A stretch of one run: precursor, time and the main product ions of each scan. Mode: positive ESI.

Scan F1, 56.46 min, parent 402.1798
56.946, 24
71.097, 44
81.025, 30
84.007, 35
102.114, 71
123.045, 68
149.042, 51
184.136, 35
193.107, 54
202.082, 100
223.009, 25
224.110, 40
225.812, 26
227.136, 79
227.993, 68
242.188, 22
284.718, 46
285.063, 26
297.096, 29
298.120, 47
314.808, 25
317.994, 26

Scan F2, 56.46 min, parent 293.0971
56.897, 9
58.970, 17
69.051, 4
71.028, 9
81.022, 6
83.046, 4
84.965, 4
96.959, 7
101.119, 100
120.969, 5
123.087, 68
135.062, 8
149.043, 22
151.093, 4
175.110, 4
191.180, 5
197.055, 10
209.101, 4
219.175, 4
225.053, 4
232.933, 6
237.066, 9

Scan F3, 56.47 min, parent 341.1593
54.943, 17
56.954, 7
57.970, 7
71.016, 5
73.039, 89
81.052, 7
91.057, 93
95.068, 5
99.032, 100
111.090, 3
140.153, 8
146.890, 3
164.969, 6
173.021, 6
207.172, 3
253.099, 4
256.975, 3
269.196, 3
281.070, 3
299.116, 3
323.336, 6
324.979, 38

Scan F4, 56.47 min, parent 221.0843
44.917, 3
56.988, 4
69.045, 2
72.977, 24
73.882, 4
74.910, 9
91.075, 24
92.104, 4
93.064, 13
94.998, 3
107.106, 3
109.139, 7
111.058, 3
121.111, 4
148.989, 100
163.147, 2
166.979, 2
177.066, 8
205.139, 4
208.948, 10

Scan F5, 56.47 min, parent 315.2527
56.924, 100
57.893, 29
71.082, 49
80.949, 36
83.070, 39
85.011, 39
91.022, 54
92.066, 27
99.057, 26
120.955, 34
123.069, 35
139.081, 62
140.062, 69
149.044, 54
188.144, 29
203.009, 76
204.156, 58
213.760, 27
227.058, 58
257.057, 28
260.169, 31
263.107, 29

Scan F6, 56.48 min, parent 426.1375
57.077, 5
83.978, 7
85.044, 5
101.091, 14
123.159, 10
158.914, 4
202.084, 12
225.141, 5
229.014, 100
271.016, 60
276.787, 9
284.859, 6
288.943, 12
293.223, 4
341.088, 5
349.081, 26
355.279, 31
355.822, 38
356.256, 8
383.726, 24
397.676, 5
409.111, 4

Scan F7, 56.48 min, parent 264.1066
57.082, 17
57.909, 15
70.952, 18
86.086, 13
94.859, 16
96.001, 14
97.027, 13
101.125, 35
102.070, 20
115.089, 28
123.008, 22
138.050, 23
162.067, 68
162.944, 73
176.022, 23
178.078, 12
193.910, 14
207.920, 60
219.046, 100
220.938, 13
221.884, 34
246.161, 64

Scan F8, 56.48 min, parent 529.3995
86.025, 3
102.047, 4
104.103, 69
105.068, 19
137.158, 3
155.182, 3
184.096, 100
185.107, 30
201.946, 5
217.994, 3
227.015, 4
284.143, 3
326.681, 4
327.208, 3
356.092, 3
369.251, 9
449.931, 7
453.450, 4
480.074, 3
484.688, 4
486.148, 5
512.383, 6

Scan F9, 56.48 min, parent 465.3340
57.992, 32
67.078, 35
80.965, 47
102.046, 62
202.123, 95
203.054, 29
211.917, 28
222.867, 33
228.155, 37
256.155, 31
284.206, 79
298.168, 34
315.186, 37
325.393, 71
330.302, 60
343.176, 42
362.979, 100
385.772, 32
402.092, 28
405.960, 39
421.262, 39
433.083, 70

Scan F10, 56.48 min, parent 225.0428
54.939, 100
69.103, 3
72.946, 22
90.961, 6
95.071, 9
121.006, 3
154.041, 2
209.087, 3

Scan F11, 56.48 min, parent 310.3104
55.025, 7
56.961, 41
58.962, 41
59.901, 9
68.962, 13
71.054, 11
80.942, 10
83.075, 16
97.080, 14
101.061, 100
111.095, 9
124.165, 7
134.867, 7
140.109, 6
149.120, 6
166.924, 6
177.182, 9
184.139, 6
218.149, 7
250.158, 9
264.835, 6
265.184, 19

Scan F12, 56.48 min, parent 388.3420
56.960, 14
72.984, 13
101.031, 25
102.102, 6
111.090, 56
129.106, 100
147.009, 62
149.019, 6
223.128, 6
223.886, 5
225.028, 7
226.062, 10
226.969, 14
240.762, 6
241.156, 5
247.294, 5
259.091, 6
284.971, 7
298.070, 11
315.871, 6
328.067, 6
355.007, 17

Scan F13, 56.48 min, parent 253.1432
56.920, 80
58.948, 19
83.082, 19
85.098, 25
95.106, 38
98.957, 100
109.002, 28
123.087, 28
124.966, 11
132.932, 12
141.038, 77
147.063, 16
149.077, 17
179.080, 25
192.918, 14
197.068, 87
208.972, 14
210.963, 18
217.017, 12
225.180, 14
229.019, 19
235.165, 19

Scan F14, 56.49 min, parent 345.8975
57.049, 10
81.094, 28
83.947, 12
85.106, 12
90.993, 100
98.957, 62
102.020, 20
123.069, 11
142.958, 14
144.989, 31
162.962, 15
165.024, 14
184.140, 22
190.223, 16
193.123, 12
202.019, 39
257.259, 12
269.069, 9
283.973, 13
284.977, 26
286.134, 12
324.254, 11

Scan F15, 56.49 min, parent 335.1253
56.969, 100
69.010, 66
70.987, 77
80.943, 74
86.118, 50
88.990, 61
90.922, 74
93.108, 58
108.027, 44
121.000, 62
123.033, 69
133.016, 54
148.901, 71
149.980, 57
167.051, 45
171.122, 49
193.210, 49
208.899, 81
225.065, 40
273.753, 41
292.216, 49
308.044, 42

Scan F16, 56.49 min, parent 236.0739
55.926, 7
56.975, 57
57.963, 19
58.937, 10
76.980, 9
94.932, 46
102.114, 4
103.961, 7
105.048, 8
120.011, 4
124.047, 3
132.989, 6
135.005, 4
140.976, 62
158.935, 3
179.104, 18
180.123, 56
180.937, 4
194.105, 4
218.126, 5
219.029, 100
221.061, 4

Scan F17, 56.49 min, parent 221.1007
42.905, 2
57.014, 5
73.027, 92
75.013, 4
91.083, 100
93.061, 2
94.998, 10
105.044, 4
137.114, 6
150.993, 3
161.042, 7
165.052, 7
175.132, 2
179.049, 8
193.144, 3
206.999, 5
221.100, 52

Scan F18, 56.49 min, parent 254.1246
57.013, 10
72.038, 6
95.085, 100
97.013, 4
125.037, 5
138.049, 7
140.124, 2
140.941, 4
149.996, 4
152.169, 3
152.829, 6
160.884, 2
166.082, 4
181.218, 3
197.091, 4
198.000, 4
209.115, 34
236.185, 3

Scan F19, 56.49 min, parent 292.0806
54.942, 38
55.919, 40
56.996, 79
58.926, 58
74.094, 78
85.008, 80
97.107, 56
122.049, 67
148.819, 46
179.138, 40
190.083, 39
194.792, 39
198.245, 62
203.057, 50
221.999, 89
232.230, 44
246.150, 44
249.758, 100
250.170, 93
257.184, 67
263.854, 85
274.134, 85

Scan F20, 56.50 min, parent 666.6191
109.000, 13
135.004, 16
146.917, 13
161.099, 20
179.158, 8
189.080, 9
228.036, 10
233.195, 9
259.232, 9
273.215, 11
369.259, 100
369.943, 8
385.946, 10
388.746, 8
453.256, 10
471.683, 9
515.829, 10
525.712, 7
528.207, 8
542.477, 38
542.878, 10
598.998, 8

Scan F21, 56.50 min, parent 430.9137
58.010, 7
74.923, 5
81.019, 5
83.992, 5
90.991, 7
98.987, 100
102.120, 10
107.957, 4
123.125, 11
158.926, 6
184.045, 7
202.093, 21
208.859, 25
210.879, 11
212.250, 4
285.139, 5
312.736, 19
320.884, 4
334.739, 10
341.258, 5
358.911, 4
360.980, 14

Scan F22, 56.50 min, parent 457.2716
84.037, 92
102.072, 75
123.075, 45
155.091, 46
197.054, 57
202.033, 48
233.075, 57
285.011, 66
286.226, 64
336.360, 53
345.695, 57
360.684, 59
379.034, 68
401.333, 45
401.758, 47
406.459, 48
408.053, 50
411.110, 62
412.294, 44
427.257, 100
439.200, 89
443.043, 47

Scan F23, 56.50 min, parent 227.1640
54.944, 100
56.899, 4
69.062, 3
72.972, 19
83.054, 50
91.002, 6
95.051, 9
106.997, 4
121.128, 3
154.014, 2
199.228, 2
209.158, 5

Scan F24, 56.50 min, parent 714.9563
324.925, 19
383.688, 42
399.812, 28
425.934, 34
440.910, 16
466.953, 17
467.873, 57
494.836, 25
508.550, 17
509.854, 100
513.800, 28
514.877, 22
530.234, 22
541.194, 21
541.871, 23
563.747, 16
567.576, 18
577.925, 66
590.753, 31
605.045, 28
637.349, 18
682.489, 24

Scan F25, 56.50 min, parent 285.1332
54.961, 38
62.926, 22
66.950, 16
69.097, 20
81.079, 26
83.092, 17
84.052, 70
85.059, 20
88.084, 34
98.977, 77
123.016, 21
142.043, 62
143.099, 45
144.115, 32
145.130, 33
158.964, 16
160.880, 17
169.043, 15
222.991, 15
243.061, 25
268.941, 100
270.892, 36

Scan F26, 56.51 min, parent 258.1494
57.012, 36
57.998, 100
67.034, 9
68.973, 13
71.081, 22
81.011, 24
83.022, 12
84.113, 13
90.988, 9
94.970, 12
96.029, 11
97.088, 10
109.064, 9
121.144, 14
122.866, 8
123.857, 14
142.046, 11
184.005, 9
197.861, 12
202.141, 10
212.050, 11
240.176, 21

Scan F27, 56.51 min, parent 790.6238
86.006, 5
184.069, 100
185.036, 25
186.096, 9
472.874, 2
607.353, 2
607.749, 2
731.577, 5

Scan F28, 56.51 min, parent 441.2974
57.006, 2
99.071, 100
102.037, 10
109.036, 3
123.142, 7
140.182, 2
181.005, 4
184.010, 3
202.112, 11
264.863, 2
284.908, 8
315.285, 4
352.084, 42
381.135, 3
423.232, 4

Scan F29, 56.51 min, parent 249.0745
54.980, 13
58.933, 27
69.057, 13
80.969, 19
83.031, 17
95.043, 22
105.143, 12
109.084, 33
118.051, 45
121.094, 13
132.968, 23
135.109, 14
137.053, 30
146.976, 30
149.028, 19
161.114, 100
175.054, 20
179.058, 14
189.238, 17
193.032, 94
203.122, 15
231.106, 21

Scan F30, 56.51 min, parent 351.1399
71.014, 4
81.052, 9
84.012, 10
85.050, 6
101.060, 29
102.043, 17
123.107, 22
143.015, 8
184.159, 8
193.150, 8
200.115, 4
202.059, 21
206.198, 5
218.061, 6
228.006, 100
263.218, 7
285.269, 6
291.065, 7
294.905, 4
302.136, 4
324.363, 4
334.703, 18

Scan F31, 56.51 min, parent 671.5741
86.016, 4
123.072, 2
129.074, 7
135.024, 3
247.170, 3
264.913, 3
302.998, 12
303.331, 16
315.126, 3
383.228, 3
426.215, 5
441.476, 4
485.572, 3
509.860, 3
524.874, 3
565.526, 4
584.687, 3
589.402, 6
607.966, 3
621.274, 5
637.421, 3
671.570, 100

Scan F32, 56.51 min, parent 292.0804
42.941, 5
55.029, 5
57.011, 14
58.971, 7
68.959, 8
70.989, 7
81.076, 8
83.043, 8
85.032, 10
95.068, 6
101.131, 100
107.013, 5
108.991, 6
111.019, 8
122.978, 57
149.003, 13
171.203, 6
181.046, 5
197.110, 14
201.865, 5
237.135, 15
247.095, 5

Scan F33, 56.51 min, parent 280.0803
56.941, 18
57.968, 5
71.018, 4
87.043, 2
101.115, 16
105.030, 4
110.110, 3
111.059, 2
112.889, 5
148.975, 99
149.941, 100
165.052, 3
178.048, 2
202.200, 2
207.046, 7
238.118, 3

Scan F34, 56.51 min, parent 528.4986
59.007, 5
71.091, 5
85.091, 17
86.104, 7
104.065, 55
104.933, 5
133.010, 9
133.853, 7
164.029, 5
184.080, 100
185.153, 4
202.149, 5
250.112, 5
345.027, 8
345.397, 8
386.814, 6
414.790, 4
440.152, 6
444.943, 8
468.210, 4
469.178, 9
510.336, 14

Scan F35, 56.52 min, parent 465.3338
69.963, 56
80.998, 42
95.010, 48
113.137, 60
133.034, 92
135.869, 57
143.069, 41
182.153, 45
184.114, 45
190.877, 41
268.907, 100
290.981, 40
299.733, 45
313.231, 74
328.848, 67
329.230, 75
363.945, 71
379.953, 51
407.435, 75
424.259, 45
425.171, 82
449.324, 39

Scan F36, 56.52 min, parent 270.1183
54.915, 14
56.957, 19
71.017, 14
81.025, 6
82.969, 5
85.121, 10
88.095, 11
89.099, 4
99.041, 37
99.998, 16
102.960, 5
111.124, 7
134.058, 8
158.179, 20
167.885, 4
172.041, 4
200.051, 22
209.934, 7
217.882, 13
228.020, 100
228.771, 4
246.279, 5

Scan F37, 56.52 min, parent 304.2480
54.916, 7
57.018, 5
68.943, 41
70.963, 3
72.885, 2
84.084, 3
88.899, 3
99.087, 16
111.076, 100
112.951, 12
117.135, 3
123.094, 4
142.017, 3
159.996, 3
187.861, 4
198.963, 4
215.129, 6
216.113, 3
225.016, 3
247.901, 4
286.136, 7
287.193, 4

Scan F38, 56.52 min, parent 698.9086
73.004, 5
91.058, 10
149.060, 33
166.925, 22
221.068, 65
225.047, 75
226.840, 8
227.179, 6
239.097, 100
281.118, 8
295.133, 67
298.928, 56
313.114, 12
341.149, 4
369.048, 56
400.048, 5
493.028, 5
528.977, 4
550.122, 4
555.905, 5
587.349, 6
634.330, 4

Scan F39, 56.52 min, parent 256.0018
56.942, 29
69.010, 15
71.104, 15
88.015, 42
88.963, 28
94.989, 34
102.065, 14
102.885, 24
109.002, 22
114.040, 19
123.048, 16
128.055, 16
129.940, 21
133.161, 14
140.089, 24
142.076, 30
153.913, 30
155.996, 22
186.025, 18
197.835, 29
199.127, 100
211.163, 36

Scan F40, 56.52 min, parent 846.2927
86.092, 15
148.967, 28
182.125, 23
184.055, 37
221.070, 100
224.864, 41
225.208, 49
226.982, 23
239.080, 48
281.065, 19
295.138, 25
296.289, 13
298.944, 49
312.980, 21
364.742, 16
369.258, 18
558.125, 19
669.140, 13
756.971, 13
760.550, 20
783.380, 16
787.390, 14

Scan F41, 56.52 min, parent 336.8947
56.968, 13
57.930, 29
81.032, 19
87.106, 36
102.053, 26
109.009, 17
123.095, 56
144.998, 15
165.142, 20
171.131, 35
193.147, 20
202.031, 42
212.142, 22
234.013, 13
234.947, 19
249.137, 27
258.042, 13
288.031, 14
290.940, 17
295.161, 17
308.833, 100
309.293, 14

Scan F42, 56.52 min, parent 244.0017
54.956, 72
72.964, 28
83.038, 100
84.968, 3
107.900, 3
111.870, 3
129.889, 4
131.953, 2
141.999, 2
154.979, 3
157.904, 2
160.128, 7
184.014, 4
185.908, 3
198.008, 4
216.212, 8

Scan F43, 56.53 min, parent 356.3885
57.023, 53
58.941, 11
71.004, 22
73.063, 96
74.024, 32
81.060, 15
85.044, 31
91.106, 99
92.123, 31
102.107, 15
110.032, 13
123.099, 16
161.072, 18
184.085, 22
202.170, 48
249.162, 14
269.705, 15
270.082, 17
284.938, 39
285.278, 18
286.029, 100
338.157, 15

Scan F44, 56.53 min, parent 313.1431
54.936, 51
56.962, 33
69.049, 17
71.074, 23
79.024, 10
81.056, 44
91.041, 65
91.982, 31
92.961, 16
96.929, 18
105.066, 12
111.079, 13
121.096, 57
139.081, 100
149.037, 43
149.982, 22
150.890, 14
185.065, 38
203.071, 87
225.041, 29
226.171, 68
227.131, 14

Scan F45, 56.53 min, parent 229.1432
55.067, 20
56.961, 5
68.908, 39
72.990, 8
83.086, 10
88.007, 18
95.028, 5
97.014, 9
100.098, 100
105.029, 8
108.024, 7
109.087, 6
114.132, 21
115.062, 21
123.043, 4
141.055, 6
142.093, 6
150.989, 17
172.064, 5
183.176, 6
201.149, 11
211.180, 4

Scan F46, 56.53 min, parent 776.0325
356.697, 17
384.998, 18
396.760, 15
426.485, 10
426.828, 38
441.006, 11
468.806, 38
483.859, 36
499.717, 10
510.886, 100
514.937, 28
516.220, 10
526.969, 14
542.902, 46
553.004, 11
564.713, 18
578.946, 25
591.861, 12
592.448, 14
592.955, 11
605.973, 35
715.962, 52

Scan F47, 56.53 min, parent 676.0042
184.186, 20
277.892, 10
355.795, 23
369.427, 14
382.717, 14
383.824, 100
397.282, 15
398.692, 11
399.106, 14
399.664, 38
425.796, 66
440.940, 11
466.948, 10
467.829, 60
468.887, 10
482.953, 18
509.959, 98
524.811, 45
533.370, 9
551.820, 37
552.158, 51
552.780, 9

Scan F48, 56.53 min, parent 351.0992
80.963, 6
95.032, 3
101.042, 16
102.080, 15
123.078, 8
134.013, 2
143.127, 4
184.034, 3
193.126, 11
200.010, 9
201.807, 4
202.196, 10
210.203, 6
217.868, 3
228.040, 100
234.094, 2
246.071, 4
284.834, 4
291.062, 3
302.242, 2
317.897, 3
334.921, 3

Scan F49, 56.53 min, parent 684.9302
73.038, 17
90.987, 27
148.960, 14
221.091, 14
225.034, 21
226.136, 26
239.032, 35
285.947, 19
341.977, 12
355.115, 49
356.096, 43
358.957, 33
359.262, 40
360.114, 89
429.039, 75
429.515, 18
430.149, 100
468.781, 20
518.763, 16
519.138, 17
534.891, 24
621.088, 17

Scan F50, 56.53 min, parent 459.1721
72.987, 29
91.017, 29
149.008, 75
149.989, 44
166.997, 64
167.977, 24
221.111, 46
222.168, 46
225.012, 100
226.095, 60
228.111, 19
239.091, 85
240.036, 74
256.104, 13
281.972, 19
285.852, 12
295.050, 15
296.171, 13
299.007, 47
299.979, 89
314.210, 16
370.091, 24

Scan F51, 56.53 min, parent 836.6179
85.976, 11
124.972, 3
183.987, 100
185.084, 9
490.252, 2
491.337, 2
577.534, 3
654.673, 26
747.963, 2
778.623, 11

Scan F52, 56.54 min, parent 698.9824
148.933, 51
150.166, 9
166.914, 25
221.060, 55
221.997, 36
225.019, 100
226.059, 28
227.102, 12
239.107, 86
239.792, 13
240.165, 39
281.954, 13
294.976, 30
296.082, 40
299.079, 38
300.015, 44
312.933, 11
369.116, 16
370.140, 27
532.804, 21
557.040, 9
635.051, 36

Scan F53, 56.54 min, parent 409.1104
56.976, 5
70.981, 7
81.022, 4
84.060, 5
91.013, 6
101.060, 7
102.029, 5
123.064, 9
143.000, 6
184.104, 12
202.021, 11
210.916, 6
228.980, 100
235.178, 5
247.038, 6
271.070, 86
273.041, 5
323.373, 5
349.229, 9
355.852, 7
366.973, 13
381.214, 7

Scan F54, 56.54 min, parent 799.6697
86.087, 6
107.950, 3
129.032, 3
134.040, 4
163.029, 3
184.086, 100
192.860, 4
307.181, 3
415.713, 3
447.857, 2
464.726, 3
484.202, 3
526.680, 2
604.856, 4
615.631, 2
616.660, 5
648.644, 3
680.142, 2
687.103, 2
702.529, 3
740.701, 13
781.622, 2

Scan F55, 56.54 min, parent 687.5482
90.942, 35
116.948, 47
123.034, 28
139.099, 27
154.955, 34
223.211, 84
241.294, 52
267.172, 51
295.901, 50
332.845, 32
344.860, 37
345.185, 33
361.106, 100
361.944, 30
363.124, 34
375.070, 34
396.996, 41
401.096, 48
415.065, 48
482.229, 28
529.986, 27
532.697, 33

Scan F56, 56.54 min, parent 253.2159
56.933, 80
58.977, 16
68.923, 19
80.978, 39
83.064, 34
85.051, 29
95.043, 26
97.066, 38
98.940, 100
106.978, 20
120.961, 17
123.074, 28
137.016, 17
141.022, 84
152.932, 16
168.937, 17
179.007, 43
197.209, 79
207.125, 17
225.180, 15
229.027, 38
235.092, 27

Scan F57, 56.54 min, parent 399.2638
56.996, 75
58.942, 13
71.092, 63
81.038, 11
83.117, 43
85.071, 32
101.078, 56
102.122, 12
111.000, 59
123.111, 13
125.073, 8
129.062, 57
143.002, 34
147.046, 17
184.069, 12
199.021, 100
202.123, 19
212.940, 8
243.121, 7
255.268, 11
299.189, 34
381.205, 7

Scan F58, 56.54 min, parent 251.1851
57.018, 66
57.908, 12
58.935, 97
59.949, 28
68.982, 8
81.015, 8
87.098, 12
98.956, 8
100.968, 27
120.995, 11
140.100, 9
148.952, 35
150.083, 21
154.039, 12
192.049, 15
196.005, 45
206.112, 8
220.154, 9
224.098, 44
229.101, 13
233.982, 16
235.190, 100

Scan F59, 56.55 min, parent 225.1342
54.942, 100
57.015, 4
68.990, 5
78.919, 9
81.109, 33
95.063, 5
99.064, 3
105.005, 65
109.135, 9
113.003, 6
147.018, 8
154.053, 15
169.158, 3
197.144, 18
209.118, 4
211.009, 3

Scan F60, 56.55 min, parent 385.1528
73.009, 26
149.054, 31
151.006, 12
166.992, 21
168.000, 9
168.973, 12
221.096, 20
222.046, 8
223.063, 22
225.034, 55
226.045, 24
226.973, 100
229.112, 10
239.016, 18
240.990, 52
245.823, 12
296.959, 23
298.882, 8
299.189, 9
300.086, 8
301.100, 26
358.786, 13

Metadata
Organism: Homo sapiens
MS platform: Orbitrap Eclipse
Method: MS/MS in quadrupole linear ion trap
Material: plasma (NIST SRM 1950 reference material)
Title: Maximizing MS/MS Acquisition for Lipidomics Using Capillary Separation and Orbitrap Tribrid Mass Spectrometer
